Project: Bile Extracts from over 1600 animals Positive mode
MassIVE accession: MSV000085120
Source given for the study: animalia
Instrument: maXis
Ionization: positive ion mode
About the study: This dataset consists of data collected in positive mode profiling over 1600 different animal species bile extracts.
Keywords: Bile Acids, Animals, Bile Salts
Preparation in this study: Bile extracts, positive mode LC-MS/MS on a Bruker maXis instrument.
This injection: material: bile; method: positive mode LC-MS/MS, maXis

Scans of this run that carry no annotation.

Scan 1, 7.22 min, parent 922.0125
1) 135.0016 4
2) 264.2818 4
3) 301.0911 4
4) 301.1368 6
5) 349.2043 10
6) 365.2693 4
7) 413.1740 4
8) 603.0373 4
9) 677.9503 4
10) 922.0132 100

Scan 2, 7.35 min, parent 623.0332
1) 125.9902 5
2) 267.9395 6
3) 269.9302 5
4) 287.9448 5
5) 289.9435 8
6) 289.9994 5
7) 309.9504 5
8) 311.9529 5
9) 329.9580 5
10) 331.9503 16
11) 333.9474 5
12) 351.9612 6
13) 352.9427 8
14) 353.9580 6
15) 393.9697 21
16) 395.9693 5
17) 413.9765 18
18) 415.9718 17
19) 455.9896 19
20) 457.9898 7
21) 475.9913 24
22) 477.9894 40
23) 478.9898 4
24) 539.8704 5
25) 540.0040 100
26) 541.0081 14
27) 558.0134 43
28) 623.0302 92

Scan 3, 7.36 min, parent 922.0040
1) 184.0673 4
2) 301.1389 6
3) 375.2026 4
4) 375.2386 3
5) 544.2571 4
6) 790.0115 4
7) 922.0130 100

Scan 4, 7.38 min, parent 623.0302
1) 204.9761 6
2) 245.9401 4
3) 269.9419 5
4) 289.9322 8
5) 291.9348 4
6) 292.9279 5
7) 329.9573 6
8) 331.9557 11
9) 333.9366 6
10) 351.9556 7
11) 373.9698 6
12) 391.9733 7
13) 393.9657 27
14) 413.9748 16
15) 415.9692 15
16) 416.9583 4
17) 455.9896 19
18) 457.9888 6
19) 475.9989 20
20) 477.9858 42
21) 478.9820 5
22) 539.8785 6
23) 540.0042 96
24) 541.0060 12
25) 557.9422 5
26) 558.0184 30
27) 559.0162 4
28) 623.0344 100

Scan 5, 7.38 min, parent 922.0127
1) 153.0913 5
2) 226.9311 5
3) 295.1068 4
4) 301.1263 8
5) 302.1295 4
6) 313.2172 5
7) 318.7878 7
8) 353.0262 4
9) 372.3254 5
10) 503.2766 4
11) 635.0677 5
12) 789.9934 5
13) 922.0096 100

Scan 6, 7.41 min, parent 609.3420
1) 104.1136 12
2) 144.0798 6
3) 159.0596 5
4) 167.0616 6
5) 175.1442 5
6) 200.9454 5
7) 208.0301 7
8) 213.1561 5
9) 283.2704 7
10) 310.2962 9
11) 389.9510 6
12) 545.2672 6
13) 607.3302 13
14) 609.3405 100

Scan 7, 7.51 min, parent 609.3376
1) 134.9722 4
2) 184.0764 5
3) 200.9410 8
4) 282.2779 8
5) 283.2663 12
6) 284.2714 5
7) 325.2527 4
8) 373.1918 4
9) 385.2977 4
10) 425.3893 4
11) 466.2278 4
12) 510.2774 4
13) 607.3198 8
14) 609.3387 100

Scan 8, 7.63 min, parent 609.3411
1) 146.0485 3
2) 165.0899 6
3) 184.0642 5
4) 186.0173 2
5) 200.9474 2
6) 233.1545 2
7) 283.2666 4
8) 310.2973 3
9) 327.2267 100
10) 328.2318 23
11) 329.2269 4
12) 341.0906 2
13) 342.2444 2
14) 343.1519 2
15) 510.2692 3
16) 607.2839 2
17) 607.3405 5
18) 609.3365 55

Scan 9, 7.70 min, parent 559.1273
1) 158.9620 6
2) 223.0573 4
3) 225.0508 5
4) 227.0410 3
5) 241.0714 3
6) 270.9897 3
7) 284.0135 3
8) 287.0179 3
9) 301.0259 4
10) 301.0644 4
11) 356.0688 4
12) 359.2213 3
13) 381.2792 4
14) 417.0429 3
15) 441.3366 3
16) 559.1277 100

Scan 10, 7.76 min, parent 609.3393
1) 98.0842 3
2) 175.0320 3
3) 184.0144 4
4) 184.0682 7
5) 200.9509 11
6) 282.2743 3
7) 283.2625 12
8) 301.1451 3
9) 308.1303 3
10) 310.2820 4
11) 310.3168 8
12) 381.3133 4
13) 607.2706 3
14) 607.3175 7
15) 607.4108 3
16) 609.3400 100

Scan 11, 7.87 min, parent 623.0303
1) 125.9912 7
2) 247.9249 4
3) 248.9741 5
4) 268.9887 5
5) 269.9356 10
6) 289.9352 12
7) 291.9383 4
8) 331.9478 17
9) 333.9526 5
10) 351.9622 16
11) 353.9417 5
12) 354.9338 5
13) 391.9673 4
14) 393.9723 28
15) 395.9601 5
16) 411.9678 4
17) 413.9768 14
18) 415.9727 18
19) 455.9781 16
20) 456.9883 4
21) 457.9812 6
22) 475.9843 22
23) 477.9889 34
24) 478.9699 11
25) 540.0053 100
26) 540.9959 9
27) 558.0131 35
28) 623.0355 95

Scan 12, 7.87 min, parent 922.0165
1) 98.9807 5
2) 135.0014 6
3) 226.9493 11
4) 235.0529 5
5) 260.9576 5
6) 302.8819 5
7) 337.2269 7
8) 338.9633 7
9) 352.9082 5
10) 605.5385 6
11) 677.9743 7
12) 922.0142 100

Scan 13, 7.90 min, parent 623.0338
1) 125.9914 8
2) 204.9734 5
3) 267.9449 9
4) 287.9505 6
5) 289.9406 13
6) 309.9507 5
7) 311.9464 6
8) 329.9483 8
9) 331.9496 10
10) 333.9456 7
11) 349.9623 5
12) 351.9608 10
13) 352.9339 5
14) 353.9511 6
15) 393.9703 28
16) 395.9676 6
17) 413.9716 18
18) 414.9651 5
19) 415.9710 20
20) 455.9845 28
21) 457.9682 7
22) 475.9832 19
23) 477.9886 39
24) 496.0021 5
25) 540.0062 100
26) 540.9988 12
27) 558.0145 36
28) 623.0316 99

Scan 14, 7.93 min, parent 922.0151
1) 158.9669 5
2) 200.9508 8
3) 226.9526 21
4) 240.9794 5
5) 301.1504 13
6) 317.8619 5
7) 446.9054 5
8) 528.4019 5
9) 640.6974 6
10) 743.5392 5
11) 922.0225 100

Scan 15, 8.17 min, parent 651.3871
1) 98.9849 2
2) 103.9848 2
3) 104.9922 6
4) 116.9905 10
5) 118.9719 2
6) 119.0054 2
7) 132.9424 2
8) 132.9874 13
9) 143.0092 2
10) 159.0009 6
11) 160.0097 2
12) 160.9809 3
13) 163.0027 5
14) 176.9977 2
15) 205.0117 13
16) 207.0075 2
17) 209.0538 3
18) 220.9995 5
19) 222.0139 2
20) 223.0183 18
21) 250.1150 2
22) 370.0480 2
23) 385.0753 2
24) 452.2476 3
25) 452.3640 8
26) 453.3770 4
27) 475.3412 3
28) 651.3859 100

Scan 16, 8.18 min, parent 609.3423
1) 141.0187 5
2) 153.0976 3
3) 165.0899 100
4) 166.0939 22
5) 184.0713 2
6) 200.9521 16
7) 283.2639 9
8) 284.2515 3
9) 310.2986 2
10) 355.0846 4
11) 431.3818 5
12) 432.4045 3
13) 544.2701 4
14) 609.3387 37

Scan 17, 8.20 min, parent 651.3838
1) 104.9859 7
2) 116.9914 10
3) 132.9712 7
4) 132.9884 12
5) 144.9910 5
6) 159.0047 11
7) 162.9970 12
8) 174.9550 12
9) 174.9938 7
10) 177.0112 5
11) 200.9538 6
12) 205.0049 16
13) 208.8890 6
14) 220.9978 11
15) 222.9487 5
16) 223.0159 20
17) 226.9430 8
18) 268.9546 5
19) 370.0694 6
20) 452.3624 10
21) 475.3549 5
22) 651.3860 100

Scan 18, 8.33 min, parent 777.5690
1) 98.9787 5
2) 146.9706 7
3) 158.9491 5
4) 172.1360 5
5) 174.9432 4
6) 177.0221 4
7) 184.0705 55
8) 185.0847 7
9) 200.7905 6
10) 216.9190 13
11) 226.9496 14
12) 242.9439 6
13) 310.9230 9
14) 316.8635 4
15) 326.9078 7
16) 367.3152 4
17) 368.8885 6
18) 404.9101 5
19) 438.2112 5
20) 597.4936 7
21) 721.4952 7
22) 722.4661 5
23) 777.5712 100

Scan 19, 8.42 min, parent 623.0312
1) 204.9722 6
2) 216.9128 6
3) 226.9568 5
4) 269.9333 7
5) 287.9457 7
6) 289.9338 9
7) 290.9271 6
8) 291.9406 6
9) 331.9532 19
10) 333.9461 10
11) 351.9583 12
12) 352.9050 6
13) 353.9568 8
14) 373.9619 5
15) 393.9707 29
16) 395.9633 6
17) 413.9753 19
18) 415.9653 13
19) 455.9833 21
20) 457.9845 5
21) 475.9924 18
22) 477.9887 51
23) 478.9827 5
24) 539.8777 6
25) 540.0070 100
26) 541.0093 12
27) 558.0193 41
28) 623.0347 80

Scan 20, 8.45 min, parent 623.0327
1) 204.9752 7
2) 216.9193 8
3) 226.9545 8
4) 248.9780 5
5) 269.9338 6
6) 289.9417 7
7) 290.9351 6
8) 309.9457 5
9) 329.9611 5
10) 331.9513 16
11) 333.9488 8
12) 353.9653 6
13) 373.9622 5
14) 393.9156 7
15) 393.9738 21
16) 413.9811 21
17) 415.9762 14
18) 455.9398 7
19) 455.9904 20
20) 457.9860 12
21) 475.9913 23
22) 477.9245 7
23) 477.9914 43
24) 478.9957 7
25) 540.0094 100
26) 541.0040 16
27) 558.0130 34
28) 623.0339 85

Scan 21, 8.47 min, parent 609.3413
1) 125.0657 6
2) 135.0004 9
3) 159.9815 7
4) 165.0908 5
5) 184.0741 14
6) 185.0779 6
7) 190.9224 5
8) 200.9495 100
9) 226.9401 8
10) 233.9975 5
11) 244.9761 6
12) 270.9299 6
13) 276.8617 8
14) 283.2062 5
15) 283.2596 61
16) 284.2495 10
17) 301.1392 5
18) 310.3183 14
19) 336.9143 6
20) 373.1980 8
21) 393.2879 7
22) 544.2600 10
23) 607.3398 10
24) 607.4604 6

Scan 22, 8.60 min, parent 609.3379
1) 114.0701 4
2) 135.0020 4
3) 184.0779 7
4) 200.9488 42
5) 216.9200 4
6) 226.9469 3
7) 255.2265 6
8) 276.9576 3
9) 283.2644 40
10) 284.2579 7
11) 336.9165 3
12) 384.9293 4
13) 393.2881 5
14) 475.9309 3
15) 607.3218 8
16) 609.3411 100

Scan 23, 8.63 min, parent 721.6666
1) 104.1038 3
2) 134.9700 3
3) 135.0036 4
4) 158.9625 6
5) 174.9214 4
6) 174.9510 4
7) 184.0719 90
8) 185.0751 8
9) 200.9582 15
10) 206.8940 4
11) 208.9071 7
12) 215.0695 4
13) 216.9273 7
14) 218.9303 4
15) 226.9523 6
16) 264.8381 5
17) 290.1418 4
18) 293.1218 4
19) 326.9029 7
20) 381.2170 4
21) 390.7493 4
22) 487.2298 4
23) 541.4650 5
24) 542.4907 5
25) 544.1641 4
26) 544.2569 9
27) 578.5029 5
28) 721.6694 100

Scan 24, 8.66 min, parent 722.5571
1) 134.9949 1
2) 146.9825 1
3) 182.8902 1
4) 184.0765 17
5) 185.0740 2
6) 200.9503 2
7) 203.0529 2
8) 216.9281 1
9) 226.9555 2
10) 258.9119 1
11) 270.9738 1
12) 301.1412 1
13) 310.9324 1
14) 316.8812 1
15) 318.9955 1
16) 326.8925 1
17) 360.2513 1
18) 412.8589 1
19) 438.2974 1
20) 542.4625 2
21) 560.4730 1
22) 560.5045 2
23) 666.4356 1
24) 666.4672 1
25) 667.4611 1
26) 720.5729 1
27) 722.5496 100

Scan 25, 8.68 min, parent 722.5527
1) 158.9631 1
2) 184.0735 6
3) 185.0414 1
4) 200.9464 1
5) 203.0504 1
6) 216.9157 1
7) 218.9207 1
8) 226.9512 1
9) 542.4714 1
10) 542.5123 1
11) 560.4995 1
12) 722.5519 100

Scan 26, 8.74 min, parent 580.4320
1) 121.0581 7
2) 134.9892 5
3) 140.9027 5
4) 142.9374 6
5) 184.8867 6
6) 190.9318 8
7) 200.9539 11
8) 216.9240 6
9) 249.9193 5
10) 276.1963 12
11) 277.1974 6
12) 280.2747 5
13) 298.1779 20
14) 299.1960 6
15) 300.1328 5
16) 301.1416 8
17) 445.3803 5
18) 578.5900 7
19) 578.6613 45
20) 580.4294 100

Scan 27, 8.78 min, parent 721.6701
1) 123.0996 3
2) 158.9697 3
3) 184.0024 5
4) 184.0438 8
5) 184.0728 46
6) 184.8955 3
7) 185.0798 3
8) 200.9538 6
9) 206.8916 8
10) 216.9200 14
11) 218.9258 5
12) 226.9496 8
13) 231.1093 3
14) 299.0049 3
15) 314.9155 3
16) 315.0107 3
17) 352.8914 3
18) 409.1119 3
19) 459.2504 3
20) 542.5031 6
21) 544.2720 4
22) 721.6705 100

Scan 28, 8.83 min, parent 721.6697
1) 135.0027 3
2) 158.9615 3
3) 184.0459 4
4) 184.0734 27
5) 184.8911 2
6) 190.9193 3
7) 200.9611 5
8) 206.8887 4
9) 216.9134 6
10) 226.9549 8
11) 252.8758 3
12) 266.8631 3
13) 266.9057 2
14) 270.9744 3
15) 378.9176 4
16) 513.5732 3
17) 544.2570 5
18) 719.6248 3
19) 721.6699 100

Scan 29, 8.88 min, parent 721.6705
1) 106.9704 3
2) 140.0570 2
3) 158.9385 3
4) 184.0018 3
5) 184.0672 14
6) 198.8587 5
7) 200.0085 3
8) 200.9551 8
9) 204.0721 2
10) 206.8947 4
11) 208.8843 3
12) 213.0084 2
13) 216.9291 14
14) 218.9039 4
15) 226.9480 5
16) 270.9783 6
17) 272.8736 3
18) 308.2567 2
19) 327.2259 3
20) 328.8867 2
21) 446.8063 2
22) 447.3251 3
23) 542.4431 2
24) 577.5137 2
25) 719.6509 4
26) 721.6674 100

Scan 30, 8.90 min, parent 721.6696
1) 135.0088 2
2) 158.9592 4
3) 184.0708 14
4) 185.0799 2
5) 190.9245 4
6) 200.9516 16
7) 206.8892 3
8) 208.8921 4
9) 216.9225 8
10) 226.8907 2
11) 226.9496 7
12) 244.9826 5
13) 246.0667 2
14) 263.9667 2
15) 270.9631 3
16) 310.8975 2
17) 325.2116 2
18) 328.9017 2
19) 378.9863 3
20) 398.8965 2
21) 506.9174 2
22) 544.2385 3
23) 546.7720 2
24) 719.4583 2
25) 719.6481 4
26) 721.6676 100

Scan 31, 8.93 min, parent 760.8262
1) 140.0508 4
2) 158.9592 7
3) 176.0287 4
4) 184.0730 100
5) 185.0270 4
6) 185.0739 20
7) 200.9518 12
8) 201.1550 4
9) 208.8927 5
10) 216.9240 23
11) 218.9220 8
12) 226.9507 35
13) 256.7900 3
14) 284.9000 6
15) 286.8963 4
16) 294.9436 4
17) 352.8235 4
18) 352.8909 11
19) 360.8606 4
20) 362.9177 8
21) 420.8638 4
22) 422.8767 4
23) 448.0860 4

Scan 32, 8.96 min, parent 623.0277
1) 125.9924 10
2) 158.9689 9
3) 216.9225 27
4) 218.9146 11
5) 226.9551 17
6) 289.9496 9
7) 290.9344 7
8) 291.9413 8
9) 329.9604 7
10) 331.9456 12
11) 351.9624 11
12) 352.8965 7
13) 373.9664 9
14) 393.9674 29
15) 395.9640 12
16) 413.9816 12
17) 415.9396 8
18) 455.9908 25
19) 457.9829 7
20) 476.0007 30
21) 477.9847 29
22) 478.9770 8
23) 540.0026 89
24) 540.9620 9
25) 540.9952 10
26) 558.0070 32
27) 559.0291 11
28) 623.0295 100

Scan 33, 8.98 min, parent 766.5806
1) 158.9669 4
2) 164.9282 2
3) 176.0349 2
4) 184.0715 4
5) 185.0686 2
6) 186.0816 2
7) 206.8973 2
8) 216.9191 10
9) 218.9251 4
10) 226.8918 2
11) 226.9533 14
12) 232.9069 5
13) 241.0685 2
14) 243.9457 2
15) 248.8904 2
16) 250.8766 2
17) 256.8246 1
18) 266.8454 2
19) 284.9171 2
20) 354.9160 2
21) 383.1567 2
22) 386.8587 2
23) 426.8150 2
24) 484.3159 3
25) 485.3272 2
26) 604.5262 2
27) 763.5508 2
28) 766.5801 100

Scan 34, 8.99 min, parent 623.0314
1) 158.9649 17
2) 176.0642 9
3) 216.9221 39
4) 226.9521 29
5) 269.9373 7
6) 287.9476 7
7) 289.9394 14
8) 291.9395 7
9) 309.9487 6
10) 331.9559 20
11) 351.9358 6
12) 351.9612 13
13) 353.9237 7
14) 373.9738 8
15) 391.9925 10
16) 393.9664 26
17) 411.9842 6
18) 413.9722 19
19) 415.9669 21
20) 416.9730 7
21) 455.9848 27
22) 457.9751 9
23) 475.9872 22
24) 477.9868 34
25) 540.0090 100
26) 540.9993 13
27) 558.0142 25
28) 623.0339 96

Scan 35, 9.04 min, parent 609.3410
1) 128.9366 4
2) 158.9662 5
3) 198.8580 4
4) 200.9031 3
5) 200.9531 48
6) 202.9529 5
7) 208.8913 17
8) 216.9123 6
9) 218.9210 7
10) 226.9557 7
11) 255.2267 6
12) 264.9375 3
13) 266.8530 4
14) 283.2597 39
15) 310.3156 4
16) 606.3329 4
17) 607.3076 4
18) 607.3423 3
19) 609.3373 100

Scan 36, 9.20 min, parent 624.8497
1) 158.9414 3
2) 158.9654 11
3) 204.9768 2
4) 216.9244 10
5) 226.9525 18
6) 289.9440 3
7) 292.9186 2
8) 329.9606 3
9) 331.9531 4
10) 391.9657 2
11) 393.9620 6
12) 413.9761 4
13) 415.9656 2
14) 455.9838 4
15) 475.9496 3
16) 475.9911 4
17) 477.9916 9
18) 478.9701 2
19) 540.0081 19
20) 541.0001 3
21) 558.0072 8
22) 621.8548 3
23) 621.9015 6
24) 622.0303 100
25) 623.0311 20

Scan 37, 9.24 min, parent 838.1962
1) 167.0558 12
2) 184.0733 12
3) 185.0689 5
4) 226.0314 7
5) 226.9486 13
6) 227.0470 6
7) 239.0741 10
8) 283.1907 7
9) 299.0508 8
10) 301.0600 8
11) 305.0263 5
12) 355.0480 8
13) 356.0641 7
14) 358.0652 10
15) 361.0145 6
16) 521.0056 5
17) 835.5878 8
18) 836.6486 7
19) 838.2020 100

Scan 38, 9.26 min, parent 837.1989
1) 167.0557 6
2) 184.0751 5
3) 225.0070 3
4) 225.0415 8
5) 226.9412 7
6) 239.0856 11
7) 240.0877 8
8) 281.0516 3
9) 285.0082 6
10) 299.0532 13
11) 300.0514 9
12) 347.9702 3
13) 355.0689 12
14) 356.0468 3
15) 356.0864 4
16) 357.0595 11
17) 359.0284 11
18) 360.0137 4
19) 361.0345 4
20) 414.9996 4
21) 419.9958 4
22) 431.0821 4
23) 495.0111 3
24) 652.5856 4
25) 835.5394 4
26) 837.1962 100

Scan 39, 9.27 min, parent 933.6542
1) 200.9527 5
2) 218.9196 6
3) 221.1920 5
4) 226.9525 7
5) 241.0608 5
6) 283.2504 6
7) 365.1302 5
8) 853.6675 5
9) 931.1954 7
10) 933.6625 100

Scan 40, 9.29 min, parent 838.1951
1) 158.9630 9
2) 167.0550 17
3) 168.0555 10
4) 169.0612 5
5) 225.0443 5
6) 226.9527 33
7) 239.0927 15
8) 240.0950 17
9) 241.0902 20
10) 294.9429 6
11) 299.0568 14
12) 300.0695 10
13) 301.0583 17
14) 355.0681 19
15) 356.0541 16
16) 357.0578 13
17) 358.0690 9
18) 359.0401 13
19) 359.0755 5
20) 360.0279 9
21) 361.0206 5
22) 362.0280 8
23) 362.9133 10
24) 415.0329 6
25) 417.0374 9
26) 418.0229 5
27) 418.9862 4
28) 838.1976 100

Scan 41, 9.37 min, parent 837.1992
1) 167.0597 10
2) 168.0560 8
3) 200.9478 7
4) 216.9232 9
5) 221.0878 9
6) 225.0470 9
7) 226.9478 18
8) 239.0555 5
9) 239.0950 24
10) 240.0922 8
11) 241.0911 7
12) 285.0125 5
13) 299.0596 17
14) 300.0592 15
15) 301.0600 11
16) 302.0500 4
17) 355.0703 27
18) 356.0310 5
19) 356.0713 20
20) 357.0688 12
21) 358.0616 7
22) 359.0362 5
23) 361.0236 10
24) 374.0800 5
25) 415.0359 7
26) 417.0262 6
27) 431.0914 5
28) 837.1971 100

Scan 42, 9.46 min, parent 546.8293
1) 113.1350 6
2) 158.9623 20
3) 191.1804 6
4) 193.0002 8
5) 194.0851 7
6) 205.0590 6
7) 206.8689 9
8) 206.8931 14
9) 208.8903 8
10) 216.9219 100
11) 218.9195 38
12) 226.7503 7
13) 226.9492 32
14) 241.0484 8
15) 253.1606 6
16) 275.9201 6
17) 286.0363 6
18) 305.1380 23
19) 306.1490 7
20) 323.1494 6
21) 336.1562 6
22) 352.8814 8
23) 436.3498 6
24) 544.2642 15
25) 545.2889 6

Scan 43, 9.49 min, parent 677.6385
1) 134.9967 2
2) 142.9450 2
3) 145.0991 2
4) 158.9606 2
5) 162.0514 3
6) 192.9287 2
7) 200.9519 26
8) 206.8908 3
9) 208.8968 4
10) 216.9179 11
11) 218.9216 6
12) 226.9493 8
13) 268.9485 2
14) 269.0667 2
15) 305.1379 2
16) 326.1697 2
17) 336.9232 7
18) 456.8367 2
19) 560.4957 3
20) 561.4866 2
21) 609.3381 3
22) 674.6165 2
23) 677.6373 100

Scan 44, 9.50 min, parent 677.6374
1) 134.9971 4
2) 143.0094 2
3) 158.9644 5
4) 196.8638 3
5) 200.9233 5
6) 200.9557 19
7) 201.9557 3
8) 206.8891 3
9) 208.8516 3
10) 208.8904 5
11) 216.8346 2
12) 216.9236 17
13) 218.9096 7
14) 226.9556 9
15) 250.8962 3
16) 252.2635 2
17) 267.8640 3
18) 270.9751 4
19) 288.8508 2
20) 291.9849 3
21) 336.9236 3
22) 336.9832 2
23) 452.8297 2
24) 615.8052 2
25) 677.6371 100

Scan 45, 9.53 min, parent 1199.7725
1) 216.9183 2
2) 226.9451 3
3) 584.7191 2
4) 588.8153 4
5) 794.6153 3
6) 1197.7830 8
7) 1199.7825 100

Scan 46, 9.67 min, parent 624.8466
1) 158.8948 4
2) 158.9646 29
3) 159.9664 4
4) 176.0588 3
5) 216.9211 28
6) 218.8657 3
7) 218.9204 12
8) 226.8822 3
9) 226.9543 48
10) 264.2675 3
11) 269.9383 4
12) 287.9476 4
13) 290.9140 3
14) 294.9455 5
15) 331.0046 3
16) 331.9735 4
17) 351.9590 4
18) 352.9043 6
19) 415.9749 4
20) 455.9751 7
21) 476.0057 5
22) 477.9069 3
23) 477.9846 7
24) 540.0079 23
25) 558.0034 5
26) 621.9216 5
27) 622.0265 100
28) 623.0193 19

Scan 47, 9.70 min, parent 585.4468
1) 136.0107 4
2) 158.9689 6
3) 164.9203 4
4) 175.0660 6
5) 176.0687 7
6) 200.9341 6
7) 204.0653 4
8) 206.8738 5
9) 206.8967 5
10) 216.9248 14
11) 226.9167 3
12) 226.9546 10
13) 247.0615 3
14) 253.1114 3
15) 255.2276 5
16) 256.8217 4
17) 316.8492 5
18) 333.1426 4
19) 334.1605 4
20) 336.9281 4
21) 381.2042 5
22) 413.9837 4
23) 529.3922 11
24) 530.3604 4
25) 583.4855 6
26) 585.4420 100

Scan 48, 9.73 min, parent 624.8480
1) 158.9643 25
2) 162.0443 4
3) 175.0560 3
4) 176.0681 4
5) 177.0638 4
6) 216.9245 36
7) 218.9169 7
8) 226.9013 5
9) 226.9514 38
10) 248.9073 3
11) 248.9760 3
12) 283.2487 3
13) 289.9415 4
14) 351.0096 3
15) 351.9596 4
16) 373.9643 3
17) 393.9632 6
18) 413.9678 7
19) 416.9250 3
20) 475.9822 4
21) 477.0003 3
22) 477.9886 10
23) 540.0114 16
24) 557.9966 6
25) 559.0168 3
26) 621.8688 3
27) 622.0288 100
28) 623.0278 16

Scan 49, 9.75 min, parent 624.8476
1) 148.9379 4
2) 158.9637 23
3) 210.8937 3
4) 216.8746 3
5) 216.9219 44
6) 218.9155 16
7) 223.7843 3
8) 226.8849 5
9) 226.9508 68
10) 284.9926 4
11) 289.9326 4
12) 331.9425 3
13) 393.9698 5
14) 413.9660 3
15) 455.9769 6
16) 475.9915 5
17) 477.9548 4
18) 478.0004 11
19) 539.9466 7
20) 539.9942 14
21) 541.0002 4
22) 558.0310 6
23) 621.8236 4
24) 621.8972 7
25) 622.0317 100
26) 622.9244 4
27) 622.9748 4
28) 623.0319 30

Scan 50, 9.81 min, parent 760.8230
1) 134.9980 4
2) 158.9658 24
3) 176.0654 5
4) 184.0726 5
5) 200.9546 7
6) 206.8933 4
7) 208.8894 6
8) 216.9223 74
9) 218.9211 17
10) 226.8956 4
11) 226.9514 100
12) 227.9478 4
13) 241.0612 4
14) 243.9368 4
15) 284.9029 9
16) 294.9416 7
17) 315.0145 5
18) 352.8857 9
19) 354.9072 6
20) 359.0117 4
21) 362.9278 8
22) 402.8125 3
23) 408.9413 3
24) 420.8901 8
25) 422.7991 3
26) 559.5247 4
27) 727.6793 3
28) 758.5838 3

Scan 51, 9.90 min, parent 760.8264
1) 101.0703 13
2) 102.1236 15
3) 107.9740 5
4) 124.9345 4
5) 158.9619 31
6) 184.0686 4
7) 216.9227 45
8) 218.9172 11
9) 226.8781 4
10) 226.9491 100
11) 228.9583 7
12) 285.9073 6
13) 286.8963 4
14) 294.9391 8
15) 298.0155 4
16) 305.0118 4
17) 352.8940 15
18) 354.8991 8
19) 362.9277 8
20) 420.8873 10
21) 422.8699 5
22) 495.2734 8
23) 557.9836 4
24) 608.3954 5
25) 691.5181 5
